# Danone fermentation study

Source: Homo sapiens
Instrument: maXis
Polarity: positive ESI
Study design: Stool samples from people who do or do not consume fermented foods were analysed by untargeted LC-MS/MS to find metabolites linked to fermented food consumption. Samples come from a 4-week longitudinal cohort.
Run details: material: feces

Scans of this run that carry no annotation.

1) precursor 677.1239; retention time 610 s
99.0792; 4 | 117.0903; 5 | 337.1042; 48 | 338.1121; 10 | 365.1352; 100 | 366.1378; 19 | 675.4798; 5 | 677.1245; 21

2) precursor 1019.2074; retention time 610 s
99.0783; 6 | 990.1774; 6 | 990.6925; 7 | 1015.2112; 12 | 1015.7231; 7 | 1016.2293; 16 | 1016.7379; 22 | 1017.2397; 10 |
1017.6961; 46 | 1019.2096; 100

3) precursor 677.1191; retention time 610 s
337.1026; 36 | 338.1088; 9 | 365.1352; 100 | 366.1395; 11 | 675.4540; 5 | 677.1274; 18

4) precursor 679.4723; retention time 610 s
337.1035; 62 | 338.1090; 7 | 365.1350; 100 | 366.1390; 23 | 445.2700; 6 | 676.7848; 15 | 677.1176; 33 | 677.4073; 21 |
677.4514; 19 | 677.7852; 5

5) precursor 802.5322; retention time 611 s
87.0424; 30 | 200.1162; 8 | 203.1271; 9 | 287.1827; 13 | 475.2859; 7 | 786.8776; 8 | 799.5831; 9 | 800.5504; 32 |
800.8861; 41 | 802.5364; 100

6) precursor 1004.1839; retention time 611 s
99.0783; 13 | 117.0886; 12 | 215.1412; 14 | 337.1032; 36 | 737.5291; 13 | 981.6973; 9 | 1001.2097; 31 | 1001.7064; 29 |
1002.2067; 21 | 1004.1889; 100

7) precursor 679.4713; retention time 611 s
117.0903; 6 | 337.1028; 51 | 338.1059; 10 | 365.1331; 100 | 366.1380; 28 | 676.7903; 28 | 677.1216; 25 | 677.4095; 18 |
677.4500; 22 | 679.4632; 8

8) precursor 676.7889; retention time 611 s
81.0296; 6 | 117.0888; 5 | 247.8317; 6 | 337.1035; 53 | 338.1048; 9 | 365.1345; 100 | 366.1384; 17 | 676.7855; 23

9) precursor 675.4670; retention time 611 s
101.0942; 6 | 117.0895; 15 | 337.1019; 55 | 365.1339; 100 | 366.1323; 9 | 409.2614; 7 | 445.2716; 7 | 447.2954; 7 |
631.4008; 6 | 675.4598; 9

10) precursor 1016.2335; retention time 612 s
87.0429; 100 | 117.0914; 78 | 505.3351; 62 | 563.3730; 56 | 677.4415; 72 | 737.4976; 61 | 795.5512; 58 | 796.5385; 75 |
911.6259; 55 | 1014.3844; 55

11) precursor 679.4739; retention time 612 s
117.0898; 7 | 337.1036; 38 | 338.1082; 8 | 365.1354; 100 | 366.1377; 22 | 676.7817; 19 | 677.1209; 30 | 677.4091; 18 |
677.4531; 23 | 677.7914; 6

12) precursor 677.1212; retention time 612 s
87.0440; 5 | 117.0887; 8 | 186.1232; 7 | 337.1039; 58 | 338.1034; 6 | 365.1351; 100 | 366.1383; 22 | 438.2917; 7 |
675.4479; 8 | 677.1225; 23

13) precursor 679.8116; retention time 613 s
117.0899; 11 | 267.1784; 8 | 337.1044; 49 | 338.1079; 9 | 365.1365; 100 | 366.1367; 15 | 676.7842; 23 | 677.1237; 32 |
677.4130; 16 | 677.4591; 24

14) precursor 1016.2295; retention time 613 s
87.0430; 37 | 117.0890; 17 | 447.2943; 16 | 505.3354; 18 | 563.3721; 24 | 621.4245; 20 | 795.5460; 25 | 853.5762; 20 |
995.1962; 17 | 1016.2290; 100

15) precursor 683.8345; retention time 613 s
81.0295; 56 | 87.0429; 100 | 117.0903; 88 | 215.1447; 54 | 305.8753; 76 | 366.1387; 75 | 380.2479; 54 | 447.2917; 85 |
621.4240; 55 | 679.4625; 59

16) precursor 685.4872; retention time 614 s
87.0426; 61 | 117.0902; 50 | 175.1320; 56 | 267.1785; 58 | 305.8719; 55 | 389.2519; 52 | 447.2929; 60 | 505.3366; 55 |
621.4205; 54 | 679.4655; 100

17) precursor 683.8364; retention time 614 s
87.0424; 55 | 117.0908; 67 | 233.1733; 60 | 366.1370; 56 | 438.2935; 70 | 447.2943; 100 | 505.3322; 64 | 563.3743; 65 |
621.4138; 70 | 679.4714; 74

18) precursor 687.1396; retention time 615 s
99.0791; 3 | 117.0897; 3 | 267.1770; 3 | 389.2516; 4 | 447.2938; 3 | 679.4587; 3 | 685.1530; 7 | 685.4369; 12 |
685.4807; 7 | 687.1391; 100

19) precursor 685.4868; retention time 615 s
81.0302; 63 | 87.0418; 66 | 117.0893; 84 | 175.1323; 76 | 186.1247; 73 | 438.2864; 80 | 447.2929; 75 | 563.3760; 100 |
621.4151; 63 | 679.4602; 88

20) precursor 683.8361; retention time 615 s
87.0426; 72 | 99.0789; 71 | 117.0895; 75 | 175.1303; 66 | 366.1368; 66 | 389.2494; 80 | 467.8094; 71 | 496.3289; 70 |
563.3739; 86 | 679.4652; 100

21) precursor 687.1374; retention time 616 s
99.0793; 3 | 117.0891; 3 | 175.1335; 3 | 186.1236; 4 | 247.8310; 3 | 389.2523; 3 | 679.4615; 4 | 685.1496; 5 |
685.4373; 43 | 687.1388; 100

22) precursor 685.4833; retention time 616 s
87.0428; 39 | 117.0909; 43 | 380.2460; 38 | 389.2549; 48 | 447.2953; 49 | 467.3062; 42 | 505.3387; 58 | 563.3765; 39 |
621.4202; 61 | 679.4639; 100

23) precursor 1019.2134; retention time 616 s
87.0422; 3 | 679.4620; 2 | 737.5033; 2 | 1015.2109; 3 | 1015.7087; 5 | 1016.2300; 9 | 1016.7356; 14 | 1017.2353; 9 |
1017.6897; 24 | 1019.2145; 100

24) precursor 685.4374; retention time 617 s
99.0795; 2 | 117.0898; 2 | 175.1318; 2 | 247.8297; 2 | 267.1772; 2 | 305.8722; 2 | 325.2179; 2 | 467.3100; 2 |
679.4656; 3 | 685.4371; 100

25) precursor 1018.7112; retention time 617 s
87.0429; 3 | 447.2986; 2 | 563.3763; 2 | 853.5905; 2 | 995.1871; 2 | 1015.2089; 4 | 1015.7078; 5 | 1016.2289; 11 |
1016.7366; 12 | 1018.7101; 100

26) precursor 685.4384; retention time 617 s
117.0901; 2 | 186.1243; 1 | 247.8309; 1 | 267.1748; 1 | 305.8724; 1 | 325.2176; 1 | 447.2937; 1 | 621.4210; 1 |
679.4683; 2 | 685.4379; 100

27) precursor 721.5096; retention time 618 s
439.2048; 6 | 495.2653; 13 | 551.3287; 8 | 607.3915; 7 | 663.4563; 21 | 664.4612; 10 | 675.4919; 8 | 685.4373; 100 |
686.4370; 10 | 721.5082; 14

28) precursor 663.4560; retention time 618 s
327.0795; 32 | 383.1414; 33 | 439.2036; 60 | 495.2682; 75 | 496.2697; 33 | 551.3282; 63 | 552.3341; 16 | 607.3934; 45 |
608.3977; 15 | 663.4578; 100

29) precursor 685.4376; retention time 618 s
117.0891; 1 | 175.1330; 1 | 186.1236; 1 | 215.1446; 1 | 267.1773; 2 | 325.2202; 1 | 409.2680; 1 | 447.2928; 1 |
679.4697; 2 | 685.4373; 100

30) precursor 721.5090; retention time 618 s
439.2055; 7 | 495.2667; 10 | 551.3287; 8 | 607.3925; 8 | 663.4534; 23 | 664.4589; 8 | 685.4380; 100 | 686.4412; 9 |
721.5086; 16
